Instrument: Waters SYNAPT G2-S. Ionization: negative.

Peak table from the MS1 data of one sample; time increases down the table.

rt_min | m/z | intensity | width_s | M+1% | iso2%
8.35 | 375.167 | 2.5e2 | 13 | - | -
8.35 | 484.072 | 2.1e2 | 11 | - | -
8.35 | 213.976 | 1.2e2 | 12 | - | -
8.37 | 131.036 | 1.5e2 | 39 | - | -
8.39 | 374.168 | 2.0e2 | 17 | - | -
8.39 | 333.010 | 1.7e2 | 7 | - | -
8.41 | 422.327 | 1.4e3 | 4 | - | -
8.47 | 321.043 | 3.6e2 | 15 | - | -
8.47 | 367.213 | 1.8e2 | 9 | - | -
8.47 | 200.497 | 9.6e1 | 6 | - | -
8.47 | 199.850 | 8.2e1 | 6 | - | -
8.49 | 311.169 | 2.2e2 | 16 | - | -
8.49 | 279.125 | 1.2e2 | 11 | - | -
8.49 | 135.971 | 8.3e1 | 9 | - | -
8.50 | 595.290 | 7.8e2 | 13 | 34 | -
8.50 | 293.211 | 6.9e2 | 4 | - | -
8.50 | 269.212 | 3.4e2 | 10 | - | -
8.50 | 795.412 | 1.5e2 | 9 | - | -
8.50 | 280.976 | 1.5e2 | 11 | - | -
8.50 | 593.278 | 1.4e2 | 9 | - | -
8.52 | 420.171 | 7.7e1 | 10 | - | -
8.54 | 103.014 | 2.3e2 | 10 | - | -
8.54 | 172.098 | 1.4e2 | 33 | - | -
8.55 | 313.239 | 9.2e2 | 6 | - | -
8.55 | 271.227 | 3.8e2 | 4 | - | -
8.55 | 422.982 | 1.9e2 | 17 | - | -
8.55 | 201.112 | 9.8e1 | 16 | - | -
8.57 | 297.244 | 1.1e3 | 5 | - | -
8.57 | 419.171 | 2.5e2 | 8 | - | -
8.57 | 171.957 | 2.2e2 | 12 | - | -
8.57 | 715.444 | 1.6e2 | 5 | - | -
8.57 | 100.933 | 1.3e2 | 25 | - | -
8.57 | 294.216 | 9.3e1 | 11 | - | -
8.59 | 373.166 | 1.1e3 | 16 | - | -
8.59 | 371.243 | 6.5e2 | 5 | - | -
8.59 | 486.092 | 1.0e2 | 8 | - | -
8.59 | 321.209 | 9.2e1 | 7 | - | -
8.59 | 520.268 | 8.6e1 | 12 | - | -
8.61 | 251.129 | 6.0e2 | 6 | - | -
8.61 | 218.995 | 1.7e2 | 17 | - | -
8.63 | 794.410 | 2.6e2 | 23 | - | -
8.63 | 355.250 | 1.8e2 | 16 | - | -
8.63 | 529.066 | 1.6e2 | 25 | - | -
8.65 | 293.180 | 3.0e2 | 8 | - | -
8.67 | 314.271 | 1.5e2 | 9 | - | -
8.67 | 377.273 | 1.4e2 | 11 | - | -
8.67 | 379.050 | 8.6e1 | 15 | - | -
8.69 | 447.135 | 4.5e2 | 12 | 36 | -
8.69 | 204.981 | 1.3e2 | 18 | - | -
8.69 | 245.014 | 1.2e2 | 9 | - | -
8.69 | 145.051 | 1.2e2 | 10 | - | -
8.70 | 253.052 | 2.0e2 | 5 | - | -
8.70 | 500.225 | 1.2e2 | 8 | - | -
8.70 | 111.008 | 1.1e2 | 9 | - | -
8.70 | 322.046 | 1.0e2 | 16 | - | -
8.72 | 954.452 | 1.5e2 | 9 | - | -
8.72 | 541.030 | 1.4e2 | 6 | - | -
8.74 | 566.347 | 1.5e3 | 7 | - | -
8.75 | 216.853 | 2.0e2 | 28 | - | -
8.75 | 133.052 | 1.3e2 | 14 | - | -
8.75 | 237.962 | 1.2e2 | 11 | - | -
8.77 | 271.228 | 4.5e2 | 9 | - | -
8.77 | 124.053 | 1.4e2 | 11 | - | -
8.77 | 333.169 | 1.1e2 | 6 | - | -
8.79 | 112.985 | 3.9e2 | 14 | - | -
8.82 | 547.019 | 1.9e2 | 8 | - | -
8.83 | 295.228 | 7.4e2 | 7 | - | -
8.83 | 793.401 | 6.4e2 | 64 | 41 | -
8.85 | 299.094 | 1.6e3 | 7 | - | -
8.85 | 415.269 | 2.0e2 | 5 | - | -
8.85 | 248.959 | 1.9e2 | 13 | - | -
8.85 | 264.159 | 1.6e2 | 14 | - | -
8.85 | 193.973 | 1.1e2 | 10 | - | -
8.90 | 552.369 | 1.2e3 | 3 | - | -
8.90 | 103.015 | 1.2e2 | 10 | - | -
8.92 | 168.003 | 1.4e2 | 36 | - | -
8.94 | 118.924 | 2.5e2 | 6 | - | -
8.97 | 345.171 | 7.9e2 | 9 | 29 | -
9.00 | 433.237 | 6.9e2 | 10 | - | -
9.00 | 571.289 | 4.1e2 | 20 | - | -
9.00 | 423.168 | 2.3e2 | 7 | - | -
9.00 | 794.411 | 1.7e2 | 10 | - | -
9.00 | 228.979 | 1.3e2 | 13 | - | -
9.00 | 116.025 | 1.2e2 | 22 | - | -
9.00 | 955.454 | 1.1e2 | 11 | - | -
9.02 | 325.112 | 1.1e3 | 5 | - | -
9.03 | 209.028 | 1.8e2 | 35 | - | -
9.03 | 383.189 | 1.7e2 | 10 | - | -
9.03 | 321.043 | 1.7e2 | 8 | - | -
9.03 | 193.973 | 1.3e2 | 16 | - | -
9.05 | 313.111 | 5.3e2 | 14 | - | -
9.05 | 301.159 | 4.6e2 | 9 | - | -
9.05 | 791.395 | 3.5e2 | 12 | - | -
9.05 | 377.271 | 1.8e2 | 18 | - | -
9.05 | 134.894 | 9.4e1 | 8 | - | -
9.05 | 193.087 | 8.4e1 | 14 | - | -
9.07 | 434.240 | 1.8e2 | 12 | - | -
9.07 | 333.008 | 1.6e2 | 28 | - | -
9.07 | 596.292 | 1.4e2 | 19 | - | -
9.09 | 298.246 | 2.6e2 | 11 | - | -
